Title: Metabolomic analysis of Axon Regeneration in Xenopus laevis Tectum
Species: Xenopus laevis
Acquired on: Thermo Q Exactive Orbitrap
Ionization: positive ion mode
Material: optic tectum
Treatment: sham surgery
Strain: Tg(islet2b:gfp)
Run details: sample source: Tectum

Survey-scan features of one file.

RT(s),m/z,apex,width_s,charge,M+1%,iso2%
209,80.050,4.7e5,122,-,-,-
209,180.058,2.8e5,5,-,-,-
209,81.618,2.4e5,18,-,-,-
209,680.478,1.6e5,5,-,-,-
209,137.065,8.6e4,9,-,-,-
210,636.457,1.6e5,26,-,-,-
210,749.612,1.6e5,23,-,-,-
210,902.572,1.3e5,18,-,-,-
210,837.616,9.3e4,6,-,-,-
211,665.417,1.9e5,30,-,-,-
212,94.065,2.8e5,127,-,-,-
213,599.377,8.5e4,21,-,-,-
214,676.453,1.2e5,29,1,47,-
215,650.437,7.7e5,34,1,40,-
215,622.406,4.6e5,28,-,-,-
215,200.165,3.5e5,28,-,-,-
215,300.201,2.8e5,32,-,-,-
215,130.086,1.2e5,139,-,-,-
215,284.324,1.1e5,10,-,-,-
215,732.517,1.1e5,12,-,-,-
215,440.266,1.1e5,94,-,-,-
215,178.133,1.0e5,20,-,-,-
215,444.330,9.2e4,55,-,-,-
218,464.312,2.2e5,22,-,-,-
219,528.307,2.7e5,22,-,-,-
221,83.056,2.7e5,8,-,-,-
221,236.150,2.1e5,26,-,-,-
221,580.359,1.7e5,42,-,-,-
221,623.409,1.7e5,27,-,-,-
221,378.197,1.5e5,29,-,-,-
221,594.374,1.4e5,46,-,-,-
221,184.169,1.0e5,40,-,-,-
222,182.103,5.2e5,36,-,-,-
222,480.307,3.7e5,22,-,-,-
222,219.148,3.6e5,25,-,-,-
222,195.149,2.7e5,38,-,-,-
222,324.150,2.3e5,10,-,-,-
222,621.392,2.0e5,20,-,-,-
222,709.443,2.0e5,25,-,-,-
222,687.430,1.9e5,27,2,76,-
222,555.362,1.3e5,24,-,-,-
222,216.195,1.1e5,37,-,-,-
222,153.138,9.4e4,53,-,-,-
223,500.275,1.3e6,21,1,32,5
223,880.509,9.6e5,27,1,63,-
223,482.322,2.9e5,22,1,26,-
223,478.291,1.2e5,13,-,-,-
224,100.114,1.2e5,22,-,-,-
224,665.918,1.1e5,29,-,-,-
225,77.071,1.3e5,109,-,-,-
225,177.043,9.1e4,30,-,-,-
226,90.055,1.0e5,80,-,-,-
226,89.098,8.5e4,79,-,-,-
227,454.291,2.1e5,22,1,26,-
227,124.112,1.8e5,47,-,-,-
227,709.945,1.6e5,22,-,-,-
227,731.603,1.4e5,17,-,-,-
227,171.149,1.1e5,53,-,-,-
228,155.117,3.1e5,46,-,-,-
228,570.344,3.0e5,20,-,-,-
228,88.112,2.2e5,37,-,-,-
228,144.138,2.1e5,35,-,-,-
228,753.469,1.9e5,24,-,-,-
228,643.403,1.8e5,19,2,51,-
228,132.080,1.8e5,28,-,-,-
228,210.148,1.8e5,27,-,-,-
228,731.958,1.7e5,23,-,-,-
228,101.107,1.6e5,43,-,-,-
228,452.275,1.5e5,18,-,-,-
228,126.127,1.5e5,36,-,-,-
228,703.572,1.3e5,21,-,-,-
228,210.159,9.6e4,27,-,-,-
228,225.159,8.8e4,29,-,-,-
230,167.154,7.6e5,4,-,-,-
232,96.056,3.8e5,165,-,-,-
232,143.117,2.7e5,35,-,-,-
233,520.338,6.7e5,24,1,36,12
233,524.369,5.5e5,24,1,28,-
233,836.540,5.4e5,28,1,50,15
233,570.353,3.7e5,21,1,39,-
233,468.307,3.3e5,21,1,22,-
233,103.131,2.7e5,31,-,-,-
233,83.056,2.7e5,6,-,-,-
233,731.456,2.3e5,25,-,-,-
233,412.208,2.2e5,28,-,-,-
233,775.482,2.1e5,23,-,-,-
233,184.073,1.9e5,23,-,-,-
233,508.338,1.9e5,21,-,-,-
233,753.971,1.7e5,21,-,-,-
233,797.495,1.7e5,22,1,45,-
233,127.123,1.6e5,51,-,-,-
233,508.374,1.5e5,20,-,-,-
233,492.307,1.4e5,24,-,-,-
233,546.353,1.4e5,24,-,-,-
233,462.223,1.2e5,23,-,-,-
233,819.508,1.1e5,27,-,-,-
233,518.322,1.0e5,18,-,-,-
233,552.684,9.9e4,17,-,-,-
233,502.254,9.9e4,28,-,-,-
233,252.143,9.4e4,38,-,-,-
233,522.999,9.1e4,16,-,-,-
234,343.294,1.2e5,23,-,-,-
234,147.120,9.5e4,35,-,-,-
236,91.113,9.1e5,124,-,-,-
236,98.097,1.2e5,64,-,-,-
237,775.984,1.3e5,22,2,61,-
238,152.056,2.1e5,20,-,-,-
239,269.087,6.9e5,25,1,11,-
239,182.128,2.6e5,27,-,-,-
239,114.091,1.6e5,96,-,-,-
239,345.310,1.1e5,17,-,-,-
239,863.534,9.8e4,19,-,-,-
239,537.674,8.8e4,20,-,-,-
240,97.076,9.7e5,51,-,-,-
240,86.097,8.0e5,38,-,-,-
240,114.128,2.2e5,69,-,-,-
240,841.521,1.4e5,19,2,78,-
240,797.997,1.2e5,23,-,-,-
240,317.279,1.1e5,20,-,-,-
240,567.025,9.9e4,15,3,74,-
240,820.009,9.7e4,22,-,-,-
240,166.122,9.6e4,32,-,-,-
243,84.081,2.2e5,157,-,-,-
245,246.205,1.3e6,25,1,13,-
245,99.092,1.5e5,47,-,-,-
245,159.112,1.4e5,34,-,-,-
245,315.263,1.3e5,21,-,-,-
245,206.174,1.2e5,21,-,-,-
245,864.036,1.0e5,24,-,-,-
245,184.144,8.6e4,21,-,-,-
245,152.107,8.6e4,24,-,-,-
246,130.097,1.7e5,20,-,-,-
246,352.181,9.7e4,47,-,-,-
248,195.098,1.8e5,18,-,-,-
249,127.086,1.3e5,55,-,-,-
249,112.095,1.0e5,55,-,-,-
250,83.068,1.6e5,13,-,-,-
250,138.091,9.3e4,62,-,-,-
251,168.113,3.5e5,39,-,-,-
251,170.128,2.0e5,25,-,-,-
251,158.117,1.6e5,46,-,-,-
252,117.113,5.4e5,18,-,-,-
252,167.154,4.4e5,4,-,-,-
252,141.102,3.5e5,43,-,-,-
252,135.015,1.9e5,21,-,-,-
252,160.133,1.7e5,36,-,-,-
252,322.240,1.7e5,20,-,-,-
252,135.114,1.4e5,16,-,-,-
252,130.122,1.3e5,36,-,-,-
252,202.175,1.3e5,20,-,-,-
252,172.169,1.1e5,15,-,-,-
252,123.091,9.6e4,40,-,-,-
252,572.297,9.6e4,14,-,-,-
252,178.122,9.3e4,65,-,-,-
253,337.145,9.4e5,29,1,22,-
253,296.209,7.6e5,12,1,13,27
253,115.087,2.0e5,36,-,-,-
253,580.406,1.7e5,14,-,-,-
253,808.582,1.6e5,8,-,-,-
253,85.076,1.6e5,44,-,-,-
253,552.375,1.4e5,14,-,-,-
253,790.604,1.4e5,14,1,49,-
253,295.128,1.3e5,20,-,-,-
253,165.025,1.2e5,17,-,-,-
253,818.635,1.1e5,14,-,-,-
253,554.391,1.0e5,17,-,-,-
253,212.152,9.1e4,13,-,-,-
253,384.177,8.5e4,29,-,-,-
254,100.087,8.8e5,40,-,-,-
257,155.087,6.6e5,26,-,-,-
258,254.159,5.1e5,29,-,-,-
260,101.071,4.1e5,172,-,-,-
260,136.112,2.5e5,111,-,-,-
260,87.056,2.1e5,55,-,-,-
260,104.071,1.8e5,54,-,-,-
260,70.066,1.1e5,90,-,-,-
261,83.059,5.3e5,10,-,-,-
261,427.244,2.1e5,19,-,-,-
261,119.144,9.5e4,88,-,-,-
261,200.996,8.7e4,34,-,-,-
262,212.137,1.8e5,23,-,-,-
262,224.175,1.2e5,29,-,-,-
262,246.169,1.2e5,19,-,-,-
262,171.112,1.1e5,27,-,-,-
262,221.169,1.0e5,18,-,-,-
262,179.148,1.0e5,23,-,-,-
262,100.076,9.8e4,77,-,-,-
263,232.115,2.7e5,22,-,-,-
263,199.001,2.3e5,23,-,-,-
263,206.102,2.0e5,7,-,-,-
263,197.000,1.8e5,3,-,-,-
263,176.091,1.6e5,21,-,-,-
263,89.079,1.4e5,27,-,-,-
263,164.091,1.3e5,31,-,-,-
264,134.081,3.1e5,34,-,-,-
264,81.046,1.0e5,20,-,-,-
264,146.081,9.6e4,36,-,-,-
267,441.331,1.6e5,16,-,-,-
267,236.129,1.3e5,17,-,-,-
267,225.071,1.3e5,20,-,-,-
